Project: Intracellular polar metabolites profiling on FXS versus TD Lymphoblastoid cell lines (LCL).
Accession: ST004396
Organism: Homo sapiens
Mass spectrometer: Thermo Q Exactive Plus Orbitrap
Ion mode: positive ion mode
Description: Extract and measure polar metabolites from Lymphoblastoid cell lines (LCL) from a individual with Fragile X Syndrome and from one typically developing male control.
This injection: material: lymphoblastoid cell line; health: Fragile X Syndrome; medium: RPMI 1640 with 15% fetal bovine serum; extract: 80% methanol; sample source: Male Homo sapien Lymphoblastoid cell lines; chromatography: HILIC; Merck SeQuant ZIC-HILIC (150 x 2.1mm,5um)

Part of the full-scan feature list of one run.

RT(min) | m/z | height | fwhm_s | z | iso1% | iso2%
3.21 | 157.079 | 1.2e5 | 29 | - | - | -
3.21 | 106.065 | 1.2e5 | 30 | - | - | -
3.21 | 368.425 | 1.2e5 | 52 | - | - | -
3.21 | 160.133 | 1.0e5 | 9 | - | - | -
3.21 | 164.082 | 9.5e4 | 12 | - | - | -
3.21 | 343.340 | 9.3e4 | 13 | - | - | -
3.21 | 356.315 | 9.0e4 | 13 | - | - | -
3.21 | 330.315 | 7.7e4 | 10 | - | - | -
3.21 | 133.076 | 7.3e4 | 55 | - | - | -
3.21 | 124.112 | 7.3e4 | 48 | - | - | -
3.21 | 141.102 | 7.2e4 | 52 | - | - | -
3.21 | 188.164 | 7.1e4 | 30 | - | - | -
3.21 | 126.066 | 6.4e4 | 71 | - | - | -
3.21 | 340.321 | 6.4e4 | 12 | - | - | -
3.21 | 291.167 | 6.1e4 | 12 | - | - | -
3.21 | 154.123 | 6.0e4 | 51 | - | - | -
3.21 | 148.090 | 6.0e4 | 20 | - | - | -
3.21 | 162.091 | 5.5e4 | 46 | - | - | -
3.21 | 327.381 | 5.4e4 | 10 | - | - | -
3.21 | 116.118 | 5.2e4 | 20 | - | - | -
3.21 | 190.122 | 5.2e4 | 19 | - | - | -
3.21 | 183.149 | 5.0e4 | 22 | - | - | -
3.21 | 186.149 | 4.8e4 | 9 | - | - | -
3.21 | 432.280 | 4.7e4 | 36 | - | - | -
3.21 | 235.119 | 4.6e4 | 9 | - | - | -
3.21 | 384.347 | 4.5e4 | 16 | - | - | -
3.21 | 167.154 | 4.1e4 | 12 | - | - | -
3.21 | 147.055 | 4.0e4 | 33 | - | - | -
3.21 | 194.154 | 3.9e4 | 17 | - | - | -
3.21 | 267.173 | 3.5e4 | 14 | - | - | -
3.23 | 123.051 | 1.1e5 | 14 | - | - | -
3.23 | 97.040 | 8.1e4 | 38 | - | - | -
3.23 | 496.420 | 5.9e4 | 95 | - | - | -
3.23 | 213.094 | 3.5e4 | 43 | - | - | -
3.23 | 125.096 | 3.5e4 | 19 | - | - | -
3.26 | 170.096 | 5.1e4 | 59 | - | - | -
3.26 | 128.082 | 4.9e4 | 65 | - | - | -
3.26 | 141.066 | 4.3e4 | 22 | - | - | -
3.28 | 179.126 | 2.4e5 | 64 | - | - | -
3.28 | 176.164 | 2.1e5 | 20 | - | - | -
3.28 | 157.134 | 4.3e4 | 23 | - | - | -
3.30 | 167.093 | 2.2e5 | 17 | - | - | -
3.30 | 110.072 | 1.1e5 | 72 | - | - | -
3.30 | 112.076 | 7.6e4 | 93 | - | - | -
3.30 | 394.352 | 5.3e4 | 67 | - | - | -
3.30 | 210.149 | 5.3e4 | 16 | - | - | -
3.30 | 171.121 | 4.0e4 | 10 | - | - | -
3.30 | 176.092 | 3.9e4 | 13 | - | - | -
3.33 | 235.080 | 6.9e4 | 85 | - | - | -
3.33 | 147.080 | 5.6e4 | 97 | - | - | -
3.33 | 98.060 | 3.8e4 | 16 | - | - | -
3.35 | 170.092 | 1.7e5 | 14 | - | - | -
3.35 | 178.107 | 5.9e4 | 101 | - | - | -
3.38 | 148.043 | 2.3e5 | 12 | - | - | -
3.38 | 188.128 | 1.5e5 | 26 | - | - | -
3.38 | 203.223 | 5.3e4 | 49 | - | - | -
3.38 | 157.097 | 4.9e4 | 20 | - | - | -
3.38 | 153.091 | 3.6e4 | 16 | - | - | -
3.40 | 170.118 | 2.6e5 | 26 | - | - | -
3.40 | 168.138 | 5.7e4 | 68 | - | - | -
3.43 | 151.071 | 3.7e5 | 16 | - | - | -
3.43 | 176.038 | 7.4e4 | 19 | - | - | -
3.43 | 233.186 | 5.8e4 | 26 | - | - | -
3.43 | 424.363 | 5.3e4 | 74 | - | - | -
3.43 | 380.256 | 4.2e4 | 17 | - | - | -
3.43 | 445.163 | 4.2e4 | 49 | - | - | -
3.43 | 106.053 | 3.7e4 | 15 | - | - | -
3.45 | 279.232 | 5.6e4 | 98 | - | - | -
3.45 | 237.185 | 4.5e4 | 55 | - | - | -
3.47 | 149.071 | 6.0e4 | 49 | - | - | -
3.50 | 253.128 | 8.6e4 | 33 | - | - | -
3.50 | 356.315 | 7.2e4 | 9 | - | - | -
3.50 | 129.066 | 6.0e4 | 23 | - | - | -
3.50 | 291.120 | 3.9e4 | 25 | - | - | -
3.52 | 114.092 | 4.2e5 | 221 | 1 | 7 | -
3.52 | 95.061 | 3.9e5 | 85 | - | - | -
3.52 | 157.170 | 3.7e5 | 49 | 1 | 14 | -
3.52 | 172.112 | 1.4e5 | 94 | - | - | -
3.52 | 183.186 | 9.5e4 | 12 | - | - | -
3.52 | 104.118 | 5.9e4 | 20 | - | - | -
3.52 | 154.053 | 5.9e4 | 9 | - | - | -
3.52 | 149.060 | 5.8e4 | 83 | - | - | -
3.52 | 388.254 | 5.5e4 | 30 | - | - | -
3.52 | 78.956 | 5.3e4 | 32 | - | - | -
3.52 | 160.043 | 4.6e4 | 16 | - | - | -
3.52 | 105.045 | 3.8e4 | 22 | - | - | -
3.52 | 134.118 | 3.6e4 | 16 | - | - | -
3.52 | 191.175 | 3.5e4 | 13 | - | - | -
3.55 | 139.050 | 2.7e5 | 7 | - | - | -
3.55 | 200.143 | 1.1e5 | 7 | - | - | -
3.55 | 273.167 | 9.1e4 | 48 | - | - | -
3.55 | 146.154 | 8.6e4 | 12 | - | - | -
3.55 | 270.155 | 8.2e4 | 33 | - | - | -
3.55 | 162.128 | 5.5e4 | 41 | - | - | -
3.55 | 204.051 | 5.2e4 | 10 | - | - | -
3.55 | 320.295 | 5.1e4 | 32 | - | - | -
3.55 | 106.114 | 4.9e4 | 26 | - | - | -
3.55 | 331.209 | 4.5e4 | 19 | - | - | -
3.55 | 132.121 | 4.3e4 | 58 | - | - | -
3.55 | 149.100 | 3.7e4 | 16 | - | - | -
